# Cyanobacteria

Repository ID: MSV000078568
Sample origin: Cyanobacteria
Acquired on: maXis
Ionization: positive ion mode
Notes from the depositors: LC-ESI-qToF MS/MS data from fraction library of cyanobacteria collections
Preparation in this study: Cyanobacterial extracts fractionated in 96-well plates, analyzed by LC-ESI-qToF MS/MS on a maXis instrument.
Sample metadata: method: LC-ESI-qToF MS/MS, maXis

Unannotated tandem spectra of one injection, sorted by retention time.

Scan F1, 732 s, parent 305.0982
mz,intensity
302.9648,100
147.0358,58
212.1078,54
300.9026,53
239.0291,50
264.9809,49
273.0690,49
230.9456,46
208.9963,45
261.0677,45
216.9794,44

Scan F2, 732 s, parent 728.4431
mz,intensity
726.1498,100
685.0438,86
725.1136,68
686.0476,46
174.9789,46
495.0634,42
724.1173,41
667.0879,39
577.0972,35
714.0965,35
147.0285,34
668.0982,34
413.0697,33
449.0112,31
663.1209,31
683.1573,31
173.0372,29
523.0970,28
239.0045,28
705.4143,27
713.1124,27
151.0231,26
162.9887,26
279.9590,25
152.9654,25
424.0166,25
683.0787,25
186.0260,24

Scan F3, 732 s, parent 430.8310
mz,intensity
226.8219,100
158.8725,28
429.0738,17
415.0205,8
91.9578,7
148.9936,7
304.9360,7
429.1278,7
428.0439,6
428.9815,6
428.9040,6
311.1206,5
137.0189,5
171.0386,5
345.9805,5
429.0445,5
127.0682,5
244.8241,5
429.0113,5
137.0538,5
228.8247,5
294.7732,5
353.0837,5
265.0101,5
283.1567,5
428.0024,4
133.0087,4
383.0355,4

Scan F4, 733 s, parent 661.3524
mz,intensity
645.1440,100
270.1545,73
165.0000,70
318.9641,69
659.1053,69
150.0395,66
328.7546,65
525.0065,65
136.9840,63
191.0379,61
319.0565,61
658.9908,61
263.0836,59
174.9342,58
436.9843,58
441.0409,58
158.8744,57
252.9771,57
362.7345,57
592.9954,55
329.0216,54
117.0251,53
255.0601,53
350.9601,52
592.4820,52
594.5707,52
151.0440,49
252.1299,49

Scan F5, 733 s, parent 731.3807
mz,intensity
729.0865,100
728.0466,94
728.1631,80
727.0318,67
729.1479,66
392.9739,61
727.0767,49
727.5848,38
430.6613,36
728.5961,35
226.8203,31
391.9678,31
286.9989,29
477.0582,29
714.0994,29
158.8716,29
661.1129,29
713.1028,25
666.1451,24
577.0847,23
446.9974,22
232.0475,22
578.0861,21
182.9087,20
148.0295,20
494.1046,20
647.1201,20
453.0461,19

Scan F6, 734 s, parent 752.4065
mz,intensity
749.0970,100
750.1009,64
688.1014,57
748.0900,46
687.0992,40
291.0250,33
733.1098,32
313.0304,28
522.0533,27
731.1014,22
684.0482,21
453.0701,21
226.8177,19
260.9901,19
430.6662,18
382.9725,17
523.0624,17
521.0527,17
612.0451,17
410.9778,17
709.0753,16
717.1002,16
735.0839,16
325.0391,14
359.0740,14
256.9476,14
273.0460,13
480.0782,13

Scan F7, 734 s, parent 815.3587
mz,intensity
150.0409,100
748.0697,57
387.0591,56
226.8179,53
813.0074,51
659.0970,48
747.0953,46
813.0682,43
812.0952,39
151.0237,38
358.9609,38
362.7283,38
745.1098,38
165.0338,37
122.0254,37
151.0531,36
521.0616,35
194.0165,35
706.0189,34
566.1626,33
449.0412,32
582.4225,32
792.7449,32
175.9333,31
267.9373,30
487.8720,30
338.0159,29
743.0286,29

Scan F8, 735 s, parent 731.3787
mz,intensity
729.0626,100
728.0320,61
728.1454,44
430.6581,39
727.0330,35
729.1784,34
713.0853,32
392.9624,28
727.1401,24
176.9825,24
166.9680,23
665.1093,23
476.9818,22
727.5599,22
138.9970,20
714.0944,19
716.1173,19
362.7155,18
689.0959,18
494.2757,17
226.8154,17
174.9693,16
578.0957,16
442.9473,15
715.0873,15
603.0453,15
147.0358,15
175.9693,15

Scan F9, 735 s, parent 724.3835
mz,intensity
721.0726,100
722.0720,80
553.0162,58
519.0712,42
720.0945,39
579.0496,38
413.0574,35
464.0052,28
561.0479,25
687.0832,20
555.0204,18
554.0176,17
570.0128,16
688.0833,16
685.0273,15
190.9490,14
465.0035,14
520.0727,14
416.9528,13
257.0029,13
705.0921,12
364.9872,12
187.0360,11
562.0660,11
681.0414,11
401.0248,10
571.0113,10
647.1331,10

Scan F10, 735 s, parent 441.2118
mz,intensity
438.9838,100
437.9722,80
439.1976,61
439.2405,55
230.9441,55
438.2447,45
298.9878,43
439.0934,41
220.0422,36
438.0724,34
186.0172,28
399.0107,26
371.9430,25
134.9222,25
242.1406,24
370.9539,23
383.2917,23
401.0009,23
438.3351,23
107.0191,22
198.8438,21
439.0202,20
438.2005,19
438.9424,18

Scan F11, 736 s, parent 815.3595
mz,intensity
150.0405,100
430.9905,72
226.8198,65
747.0701,65
813.2439,61
354.8599,58
463.0124,55
745.0941,54
134.0434,52
782.3734,50
767.0426,50
744.0839,49
264.9658,48
495.2624,44
133.9006,43
151.0182,42
262.0403,42
521.0433,42
687.0948,42
172.9530,41
750.0689,41
146.9731,41
333.7545,41
536.6791,41
272.9483,40
522.0386,40
743.0316,40
107.9947,39

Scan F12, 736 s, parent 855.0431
mz,intensity
852.9995,100
226.8118,96
370.8703,85
446.8464,70
355.8509,69
719.0891,69
266.8310,62
372.8669,49
371.8794,48
356.8492,47
721.0925,47
241.0154,45
444.8439,42
544.6606,42
433.1810,40
354.8539,40
851.7375,37
450.0177,36
738.0536,36
315.0012,36
433.0071,36
255.0806,35
265.8068,35
789.1668,35
850.7190,35
494.2742,34
428.8283,34
720.0933,34

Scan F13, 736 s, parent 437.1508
mz,intensity
434.9522,100
248.9733,48
434.0206,43
288.8460,42
228.0185,39
328.1669,39
423.9773,39
57.9226,39
217.9819,39
252.7295,36
381.1910,36
433.8702,36
435.1788,35
115.9786,34
186.7781,34
282.9634,34
304.9712,34
392.9981,34
300.7789,34
187.9244,33
352.9036,33
300.9894,31
434.1061,30
123.0519,29
422.6963,29
435.0292,24

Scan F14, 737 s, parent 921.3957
mz,intensity
624.8816,100
625.8846,59
226.8137,35
642.8857,33
814.0440,32
565.8997,28
815.0477,28
522.2870,25
592.8712,25
918.9962,24
918.0204,23
642.8390,22
582.8912,21
622.8790,20
564.8969,17
878.0443,17
158.8660,16
643.8868,16
639.8853,15
641.8675,15
623.8694,15
577.8617,14
256.9382,13
638.8900,13
719.0977,13
917.6105,13
625.8259,13
566.8923,13

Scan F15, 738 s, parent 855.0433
mz,intensity
370.8728,100
852.9997,77
226.8105,76
371.8698,65
444.8474,64
354.8531,60
372.8687,60
719.0721,58
494.2706,57
446.8460,56
464.8383,55
721.0666,54
723.0641,51
566.5484,48
722.0777,47
853.2576,44
719.4128,43
378.9858,43
298.8801,42
463.0182,42
852.0748,40
853.0983,40
720.0617,38
791.0514,38
445.8443,37
284.8390,36
502.8004,36
683.1277,36

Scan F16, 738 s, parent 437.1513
mz,intensity
435.0252,100
434.0224,64
434.9495,46
397.9973,45
301.7932,37
435.1735,37
370.9330,36
134.9249,34
148.9332,33
310.9149,32
320.6681,31
372.8013,31
399.0735,31
299.0247,30

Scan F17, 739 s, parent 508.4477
mz,intensity
256.0987,100
284.1143,55
441.0165,48
506.2353,39
504.9532,34
436.9517,30
470.8000,26
276.9849,23
285.1114,23
155.9780,22
283.0027,22
371.0239,21
420.9630,21
490.0160,21
506.4716,20
226.8275,20
504.9047,19
301.0228,19
198.9596,18
270.1386,18
226.8053,18
277.9259,18
281.8795,17
421.0344,17
438.8675,17
440.9797,17
93.0417,17
97.0342,17

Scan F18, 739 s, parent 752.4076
mz,intensity
589.0402,100
749.0452,81
750.0554,56
748.0398,56
687.0587,47
733.0697,41
349.9618,36
469.0246,35
523.0280,35
656.0588,32
590.0502,32
688.0611,32
685.0363,30
689.0637,26
188.9734,26
408.9448,24
717.0473,23
587.0329,23
709.0153,22
432.9934,21
452.0334,21
419.9565,20
685.9996,20
135.0344,19
467.0164,18
735.0631,18
522.0256,18
399.0321,18

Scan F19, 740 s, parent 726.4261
mz,intensity
684.9997,100
686.0015,45
724.0671,23
723.0482,19
686.9989,15
687.0556,12
552.9996,9
722.0349,9
723.9869,9
133.0153,8
439.0463,8
413.0468,7
190.9473,7
244.9935,7
683.0197,6
472.0123,6
450.0015,6
176.9703,5
687.9937,5
669.0438,5
242.9807,5
310.9986,5
705.0567,5
520.0526,5
400.9536,5
358.9473,5
711.0466,4
553.9982,4

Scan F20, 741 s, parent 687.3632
mz,intensity
684.9881,100
682.9839,7
669.0446,6
587.0172,5
670.0508,4
683.9907,4
467.0057,4
549.0297,3
588.0210,3
671.0495,2
468.0084,2
230.9816,2
562.0196,2
685.4562,1
533.0405,1
617.0419,1
450.0146,1
685.2701,1
618.0740,1
449.0096,1
561.0171,1
550.0372,1
683.7789,1
684.0891,1
362.9539,1
604.0294,1

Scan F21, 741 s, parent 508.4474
mz,intensity
256.0936,100
284.1076,61
436.9454,34
226.8025,25
441.0091,22
257.0974,22
285.1047,22
506.2387,20
246.9474,19
298.1146,18
102.0227,18
158.8697,18
199.9723,18
79.9958,17
359.9277,16
473.4078,16
471.4795,16
325.1206,15
186.0625,15
472.0844,15
214.9425,14
424.8913,14
200.0652,14
255.0398,14
439.8761,14
506.0376,14
132.9919,14
279.0121,14

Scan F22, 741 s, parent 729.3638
mz,intensity
684.9841,100
685.9859,77
686.9908,19
726.9832,17
726.0875,6
687.9867,6
727.0807,4
667.0754,2
659.1105,2
661.0311,2
703.9877,2
724.9913,2
688.9949,2
458.9904,2
726.8855,2
150.9798,2
686.0749,2
549.0278,2
697.0226,2
702.9792,2
527.5439,2
226.7985,2
390.8966,2
712.0345,2
202.9736,2
117.0100,2
668.9468,2
670.7228,2

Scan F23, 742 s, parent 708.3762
mz,intensity
494.9392,100
663.0162,65
550.9649,59
495.9407,36
438.9124,31
664.0174,31
606.9906,28
705.0402,25
551.9653,24
706.0400,15
439.9166,10
665.0201,9
496.9482,9
607.9916,7
382.8916,6
440.9186,4
704.0258,4
666.0168,3
174.9581,3
362.9347,3
383.8855,2
647.0701,2
497.9498,2
608.9859,2
176.9821,2
226.8013,2
255.0524,2
284.9945,2

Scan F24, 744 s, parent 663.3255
mz,intensity
438.9114,100
494.9394,95
382.8882,54
495.9407,53
439.9154,52
606.9908,42
661.0425,26
607.9960,25
383.8908,24
550.9605,24
309.0728,17
382.9379,16
496.9439,15
226.7998,14
660.0812,14
306.9014,13
414.8932,13
440.9126,12
326.8607,11
283.0885,11
608.9882,10
187.0221,10
241.9993,10
350.9389,10
350.9911,10
550.8962,10
132.8910,9
660.0209,9

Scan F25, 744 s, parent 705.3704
mz,intensity
494.9387,100
663.0167,71
550.9653,47
495.9400,24
606.9914,23
438.9150,21
664.0178,16
551.9667,13
703.0266,10
226.8017,7
439.9175,6
665.0244,5
607.9987,5
496.9403,4
382.8872,3
521.0183,2
158.8586,2
522.0148,2
700.9341,2
411.0215,2
701.9567,2
306.9033,2
494.0094,2
701.0237,2
362.9518,2
702.0214,1
702.0814,1
552.9691,1

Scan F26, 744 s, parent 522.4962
mz,intensity
270.1353,100
520.9751,72
455.0136,72
520.2282,70
519.4929,43
252.8020,43
282.1274,41
385.6558,41
141.9938,38
130.9081,37
173.8857,36
216.9419,36
452.9251,34
452.9632,34
284.0987,33
318.7323,33
134.9096,32
181.8303,31
485.9544,30
520.0349,30
247.9205,29
384.7383,29
519.9876,29
520.8493,29
268.1195,28
454.9764,28
519.8511,28
174.1350,28

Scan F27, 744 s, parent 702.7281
mz,intensity
494.9399,100
226.8021,76
313.0054,71
700.9416,67
663.0173,63
550.9635,55
438.9157,36
701.0412,33
342.9947,32
700.0023,30
684.9973,29
701.0020,29
498.5688,27
699.0067,25
358.9299,24
294.7392,24
589.0392,24
437.0190,23
362.6790,23
673.0165,19
362.9500,18
492.9989,17
606.9876,17
126.0182,15
446.9717,15
445.9882,14
531.0219,14
566.5104,14

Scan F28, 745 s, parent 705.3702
mz,intensity
494.9395,100
663.0163,62
550.9653,56
495.9409,31
664.0185,25
438.9123,24
606.9913,19
551.9673,15
703.0290,7
439.9169,6
607.9940,4
665.0217,4
313.0064,4
226.8011,4
552.9665,4
382.8865,3
496.9429,3
158.8598,3
342.9985,2
590.0396,2
608.9983,2
549.0355,2
362.6886,2
362.9342,2
663.1321,2
589.0289,1
702.9403,1
685.9784,1

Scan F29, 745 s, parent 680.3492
mz,intensity
663.0146,100
494.9384,69
438.9118,40
550.9611,39
664.0179,37
495.9396,27
551.9684,15
439.9127,14
496.9478,11
665.0285,11
607.9898,10
606.9877,8
666.0321,7
382.8897,6
226.7949,5
660.9980,4
677.0005,4
177.9990,4
294.7580,4
258.9973,4
184.8604,3
221.9333,3
243.0559,3
440.9094,3
678.0403,3
497.9472,3
257.0004,3
139.9886,3

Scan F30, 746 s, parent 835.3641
mz,intensity
172.9637,100
226.8012,28
566.5200,13
176.0285,12
158.8578,10
832.0408,10
833.0108,10
634.4627,9
832.9379,8
686.0074,7
702.4043,6
686.9932,6
770.3326,6
173.9635,6
172.9192,5
172.9961,5
247.0413,5
703.1746,5
768.0992,5
765.0404,5
569.4257,5
171.9997,4
362.6956,4
506.9567,4
459.0204,4
580.8697,4
271.7176,4
292.7364,4

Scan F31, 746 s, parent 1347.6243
mz,intensity
684.9871,100
685.9877,59
686.9888,14
687.0308,9
683.0197,8
688.0463,7
663.0253,5
226.8005,5
583.4956,4
689.0535,4
1279.4326,4
566.5156,3
686.3977,3
955.9922,3
664.0307,3
665.0169,3
691.6347,3
1016.6438,3
175.8377,3
476.8685,3
227.8007,3
404.6503,3
532.4995,3
681.0004,3
703.0939,3
646.8464,2
725.9698,2
996.9520,2

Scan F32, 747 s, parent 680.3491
mz,intensity
663.0173,100
494.9399,98
664.0193,40
550.9647,35
495.9419,28
438.9111,26
551.9648,16
606.9881,13
382.8892,8
665.0233,8
608.0013,8
439.9179,7
677.0135,5
496.9413,5
612.9442,4
552.9697,4
553.9732,4
678.0306,4
608.9908,4
321.0380,4
677.9812,3
665.0908,3
664.1060,3
326.8629,3
609.6960,3
643.5673,3
176.9949,3
216.9744,3

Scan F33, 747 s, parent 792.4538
mz,intensity
130.0731,100
136.0230,39
463.4753,17
756.5229,10
726.9801,9
134.0286,8
125.0249,8
684.9774,8
504.0459,8
523.2588,8
131.0743,7
419.0180,7
121.0082,7
219.0302,7
363.0407,7
655.0375,7
247.0447,7
397.9957,7
429.9419,7
789.1301,7
790.9025,7
210.8275,6
129.0622,6
134.0102,6
174.9920,6
226.8011,6
200.9499,6
633.0390,6

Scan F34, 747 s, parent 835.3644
mz,intensity
172.9638,100
226.8014,26
702.4050,14
566.5164,12
173.9669,11
684.9793,10
176.0229,7
634.4624,7
294.7419,6
150.0284,5
498.5729,5
158.0137,4
175.8429,4
362.6868,4
496.9880,4
217.9776,3
832.9978,3
154.0186,3
158.8573,3
158.8775,3
493.0934,3
634.3510,3
209.0118,3
587.6785,3
653.0128,3
687.0024,3
832.1352,3
831.9756,3

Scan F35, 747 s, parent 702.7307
mz,intensity
494.9410,100
226.7992,75
663.0152,56
700.9444,48
438.9118,45
673.0371,38
589.0336,34
158.8585,32
701.0419,29
362.6909,26
550.9641,23
699.0383,21
363.9568,21
698.9988,18
342.9976,17
687.0405,16
685.0245,15
606.9941,14
587.0214,13
495.9332,12
294.7454,12
227.8023,11
313.0122,11
700.0065,11
378.9280,11
162.9736,10
672.0194,10
566.5184,10

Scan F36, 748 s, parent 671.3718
mz,intensity
226.8006,100
668.1934,91
283.0821,86
158.8569,83
669.1761,66
566.5135,64
401.6862,64
666.9561,61
667.9626,60
362.6895,59
122.0229,56
265.7880,56
667.0952,50
263.0480,48
668.9836,48
647.8415,47
227.8948,46
504.0013,44
669.5032,41
362.0880,40
276.9046,39
568.0106,38
653.0540,38
419.0183,37
494.0060,37
537.5678,37
353.0683,36
395.7547,36

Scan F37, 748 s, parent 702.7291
mz,intensity
494.9438,100
663.0163,99
589.0323,70
226.8007,67
700.9450,66
701.0309,50
550.9709,46
362.6860,45
158.8583,42
566.5195,31
438.9147,28
673.0421,25
453.0008,23
313.0087,19
294.7448,19
606.9932,18
278.9573,18
567.5163,18
699.0775,17
432.6580,17
358.9193,17
587.0151,17
359.9238,16
398.9823,16
498.5700,16
671.0296,16
362.9550,15
633.0270,15

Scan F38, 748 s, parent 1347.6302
mz,intensity
684.9863,100
685.9880,50
686.9921,21
688.0046,8
671.0327,7
683.0084,7
688.0576,7
362.6875,7
566.5303,6
151.0517,5
671.0742,5
702.9877,5
703.0640,5
1278.4355,5
498.5721,5
1207.9426,5
1099.4584,5
303.0371,4
580.4561,4
686.7000,4
1315.6292,4
608.0154,4
415.0497,4
723.8256,4
830.9451,4
1324.2145,4
227.8047,4
859.1739,4

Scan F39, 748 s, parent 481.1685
mz,intensity
441.0080,100
252.9079,48
478.4619,40
447.9842,38
442.0070,37
217.9581,35
216.9549,34
398.6844,33
479.0712,33
478.9480,32
278.7314,31
441.0482,31
440.9224,30
477.8572,27
479.2236,23
478.1970,21

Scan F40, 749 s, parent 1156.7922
mz,intensity
494.2425,100
495.2448,50
226.8022,13
496.2396,11
498.5742,9
227.8017,6
270.8041,6
607.0005,5
497.2609,5
684.9800,5
362.6895,4
294.7478,4
492.1553,4
535.5865,4
882.2938,4
370.9340,4
475.0611,4
497.3673,4
606.6526,4
696.9841,4
721.0467,4
735.0159,4
728.0338,3
768.9639,3
499.5840,3
515.0444,3
437.8370,3
766.5388,3

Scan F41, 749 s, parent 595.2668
mz,intensity
226.8016,100
524.9478,77
227.8078,53
288.0063,53
530.9838,53
243.9541,50
356.9210,49
468.9424,49
284.1172,47
282.1291,46
362.7127,46
492.2375,46
562.5247,44
562.9918,44
107.8959,43
123.0379,43
158.8732,43
248.9943,43
254.0100,43
354.6698,42
370.9838,42
493.2194,41
506.2344,41
592.9230,41
286.9607,40
508.9457,40
524.4768,40
525.8991,40

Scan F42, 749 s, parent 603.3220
mz,intensity
600.0325,100
226.8083,99
362.6954,85
498.5811,66
563.0268,64
401.6830,63
601.0415,42
572.9817,34
364.7000,32
601.0927,32
599.0258,31
265.7910,31
345.0146,30
566.5174,29
128.8710,28
600.9628,28
129.9045,28
270.8038,28
333.7430,27
536.6238,27
584.2065,27
533.0724,26
589.1016,26
158.8603,26
282.1245,26
301.8805,25
364.9659,25
186.1031,24

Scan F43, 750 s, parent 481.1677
mz,intensity
441.0137,100
418.9775,65
430.7238,63
369.7162,59
479.2051,59
275.0000,58
413.0038,58
478.2239,58
414.9280,55
422.0940,50
226.8045,49
379.9600,49
212.9433,48
413.7295,46
464.8890,46
421.0362,45
434.9906,45
411.9027,44
479.0307,41
442.0121,39
478.9475,34

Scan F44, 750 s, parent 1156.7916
mz,intensity
494.2504,100
495.2526,48
226.8063,16
496.2599,9
227.8110,5
498.5802,5
566.5182,5
362.9660,5
405.7251,5
1093.5580,5
243.7767,5
467.1563,4
265.7928,4
491.1239,4
538.0210,4
1151.3748,4
420.9382,4
362.6901,4
497.2661,4
434.0079,4
1011.7966,4
454.9709,4
497.6786,4
580.8890,4
603.0393,4
783.0477,4
1113.8323,4
528.7047,4

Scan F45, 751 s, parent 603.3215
mz,intensity
603.3211,100
226.9074,17
362.8545,11
430.8303,10
158.9312,6
599.2950,6
469.8322,5
600.3544,5
601.3171,5
566.7841,5
401.8651,5
294.8766,5
343.1575,4
600.2831,4
498.3112,4
599.2269,4
122.0791,4
601.3626,4
231.0875,4
345.2112,3
371.1048,3
601.2351,3
302.8199,3
473.8885,3
129.9592,3
197.9326,3
195.2323,3
201.0309,3

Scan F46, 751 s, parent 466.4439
mz,intensity
466.4417,100
463.6849,17
226.9069,14
265.9114,12
158.9279,9
463.1927,8
464.1978,7
464.5666,7
187.0386,7
133.0746,6
464.2106,6
324.9961,5
464.3951,5
464.0735,5
129.9579,5
198.9556,5
464.4541,5
270.9266,5
310.7512,5
395.1495,5
445.2050,5
275.1083,5
399.1104,5
212.1931,4
425.1881,4
464.2590,4
315.1261,4
427.2090,4
